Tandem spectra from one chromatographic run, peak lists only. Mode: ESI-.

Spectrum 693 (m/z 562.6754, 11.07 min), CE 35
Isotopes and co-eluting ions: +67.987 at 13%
478.7050;100

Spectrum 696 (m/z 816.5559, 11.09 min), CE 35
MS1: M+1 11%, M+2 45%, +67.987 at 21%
564.6530;4
648.4840;41
730.3963;8
732.3215;100

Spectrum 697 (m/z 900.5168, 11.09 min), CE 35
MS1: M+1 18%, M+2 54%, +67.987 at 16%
648.4771;13
730.4317;6
731.8707;9
732.5201;44
814.2835;6
816.1673;100

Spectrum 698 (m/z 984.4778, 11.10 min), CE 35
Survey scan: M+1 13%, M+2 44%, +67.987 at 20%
808.4642;5
814.5931;11
816.3743;36
897.8656;4
900.1949;100

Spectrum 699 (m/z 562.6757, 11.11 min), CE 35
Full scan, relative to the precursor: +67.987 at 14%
478.7599;100

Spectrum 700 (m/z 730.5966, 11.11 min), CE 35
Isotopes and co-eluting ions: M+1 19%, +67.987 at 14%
554.0735;28
555.2912;4
562.7878;7
619.7488;13
620.9201;4
644.4995;5
646.5684;100
702.0687;5

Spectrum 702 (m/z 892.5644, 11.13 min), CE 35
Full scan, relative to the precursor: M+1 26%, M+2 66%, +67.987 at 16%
556.4143;7
640.5267;34
722.3400;8
723.7422;16
724.4705;61
806.2003;6
807.6000;21
808.3845;100

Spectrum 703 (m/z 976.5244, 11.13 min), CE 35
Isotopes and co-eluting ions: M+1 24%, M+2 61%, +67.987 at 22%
723.7274;19
724.4459;9
732.5996;10
802.4676;18
808.1492;100
838.6635;12
840.9007;4
866.4573;9
890.3844;10
892.1957;23

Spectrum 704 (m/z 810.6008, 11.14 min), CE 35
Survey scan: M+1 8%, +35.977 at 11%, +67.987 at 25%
556.4613;6
558.5002;16
640.5700;13
642.3590;64
724.3796;11
726.1604;100

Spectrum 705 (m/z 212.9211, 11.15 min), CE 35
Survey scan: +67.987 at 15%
128.9020;100

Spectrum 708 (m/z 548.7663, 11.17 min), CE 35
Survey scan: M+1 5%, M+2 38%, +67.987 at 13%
296.7582;24
380.1032;19
380.7263;100
462.1412;6
463.9921;46

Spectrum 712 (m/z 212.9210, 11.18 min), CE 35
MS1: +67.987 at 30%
128.8805;100

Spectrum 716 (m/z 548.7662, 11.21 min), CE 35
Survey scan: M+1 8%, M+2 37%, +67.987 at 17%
296.7174;16
323.0939;9
464.4153;100

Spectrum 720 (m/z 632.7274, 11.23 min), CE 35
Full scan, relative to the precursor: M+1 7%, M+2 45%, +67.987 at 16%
296.8657;7
380.7738;10
464.2082;19
464.9175;10
548.3405;100

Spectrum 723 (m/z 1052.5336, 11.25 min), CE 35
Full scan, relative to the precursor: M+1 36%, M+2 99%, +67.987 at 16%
871.8826;29
884.1660;100
967.1702;23
968.5117;34

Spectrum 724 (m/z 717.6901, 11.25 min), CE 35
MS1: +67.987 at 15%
452.9977;27
453.8740;24
467.9975;38
533.6434;23
535.0385;36
549.5362;31
550.5746;27
583.7354;45
584.7792;74
602.0987;27
632.5203;74
633.6058;100
656.6491;24
671.7720;43

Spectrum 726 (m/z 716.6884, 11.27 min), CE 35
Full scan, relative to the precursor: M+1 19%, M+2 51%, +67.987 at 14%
374.9978;10
464.6612;24
548.2684;58
550.6635;26
554.6619;11
580.4833;20
583.8657;6
602.0352;8
610.6083;7
631.5298;29
632.4481;100
656.4188;5
673.8813;6

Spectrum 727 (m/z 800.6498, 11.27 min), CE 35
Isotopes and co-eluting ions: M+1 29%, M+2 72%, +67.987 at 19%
380.6581;8
464.3867;19
548.3519;27
555.0307;6
556.8123;9
631.8597;25
632.6595;42
667.9844;7
670.3627;6
681.0045;7
715.8262;64
716.6369;100
717.3840;15
754.7101;11

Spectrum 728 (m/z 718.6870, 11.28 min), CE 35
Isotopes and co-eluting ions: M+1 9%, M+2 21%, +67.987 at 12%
466.7623;4
550.1863;17
550.8950;9
582.4678;5
634.3915;100
672.7144;5

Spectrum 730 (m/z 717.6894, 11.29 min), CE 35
464.5091;14
486.9127;22
549.8992;100
551.7025;16
553.2717;21
554.4144;19
555.1094;18
573.0223;82
583.9080;20
602.1370;17
602.9377;16
632.8614;65
673.7248;13
699.9868;21

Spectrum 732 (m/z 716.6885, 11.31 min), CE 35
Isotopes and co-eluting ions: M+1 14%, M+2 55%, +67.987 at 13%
464.0342;15
464.7976;16
547.6871;28
548.4370;100
550.6450;17
552.0085;12
572.6871;21
580.5312;6
602.0053;6
609.5062;8
632.0138;73
632.7283;95
670.3675;6
699.0518;5

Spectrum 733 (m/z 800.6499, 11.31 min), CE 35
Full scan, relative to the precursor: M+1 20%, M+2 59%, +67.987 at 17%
464.3704;20
548.0663;26
548.6991;22
556.9081;7
626.9531;8
630.7844;6
631.7059;7
632.4655;57
634.2956;8
715.2608;25
716.3986;100
717.2919;7
754.0204;7
783.1409;8

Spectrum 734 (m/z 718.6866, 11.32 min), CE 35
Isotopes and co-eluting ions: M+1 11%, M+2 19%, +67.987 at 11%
466.3345;11
550.1974;27
550.8675;10
552.5392;5
555.8818;6
596.4516;6
603.9818;4
633.9952;22
634.6253;100
658.5153;7

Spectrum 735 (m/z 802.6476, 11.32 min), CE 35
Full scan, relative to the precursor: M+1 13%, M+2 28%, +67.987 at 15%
548.4053;5
606.8909;4
634.6174;34
718.5633;100

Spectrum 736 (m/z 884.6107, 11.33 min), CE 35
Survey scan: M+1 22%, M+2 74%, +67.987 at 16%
425.1044;6
548.5300;32
629.9780;6
631.4823;20
632.3948;27
713.3191;5
714.3168;8
716.0797;98
716.7523;10
754.2974;6
799.7275;30
800.4984;100
838.2915;20
866.8147;9

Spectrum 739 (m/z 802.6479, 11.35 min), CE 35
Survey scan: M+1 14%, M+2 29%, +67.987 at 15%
464.4869;6
466.5692;8
550.6974;6
580.0782;11
595.9014;16
633.3721;10
634.4446;60
638.6333;8
717.8226;29
718.6725;100
756.8906;8

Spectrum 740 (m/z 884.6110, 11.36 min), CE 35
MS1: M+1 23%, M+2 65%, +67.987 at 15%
296.7314;5
380.2711;5
464.4884;13
548.3599;60
587.4896;5
631.9732;13
632.7279;24
716.1424;75
754.5745;8
800.5041;100
838.2802;18
838.9544;10
848.6639;5
866.5711;4

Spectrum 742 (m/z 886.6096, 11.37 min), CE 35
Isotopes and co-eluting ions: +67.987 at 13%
464.4308;4
550.4969;30
632.8737;7
634.4053;28
672.6840;17
716.3405;17
718.2569;74
756.5235;7
788.0793;8
802.4323;100
819.6507;6
840.3735;55
868.7810;8

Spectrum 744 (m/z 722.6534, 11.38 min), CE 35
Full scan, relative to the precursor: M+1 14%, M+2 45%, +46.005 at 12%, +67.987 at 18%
554.6414;10
592.5211;18
636.5468;6
637.8255;12
638.5789;100
676.3957;89

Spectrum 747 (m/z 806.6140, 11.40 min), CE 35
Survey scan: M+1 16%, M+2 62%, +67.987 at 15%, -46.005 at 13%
638.5810;13
719.4503;5
720.6599;10
722.3774;100
787.8403;4

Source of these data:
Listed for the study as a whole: Petroselinum crispum, blank sample
Instrument: LTQ-FT (Thermo Fisher Scientific)
Run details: organism: Petroselinum crispum; treatment: greenhouse grown, 34S labeled; cultivar: Paramount; tissue: shoot
Title: LC-MS analysis of parsley
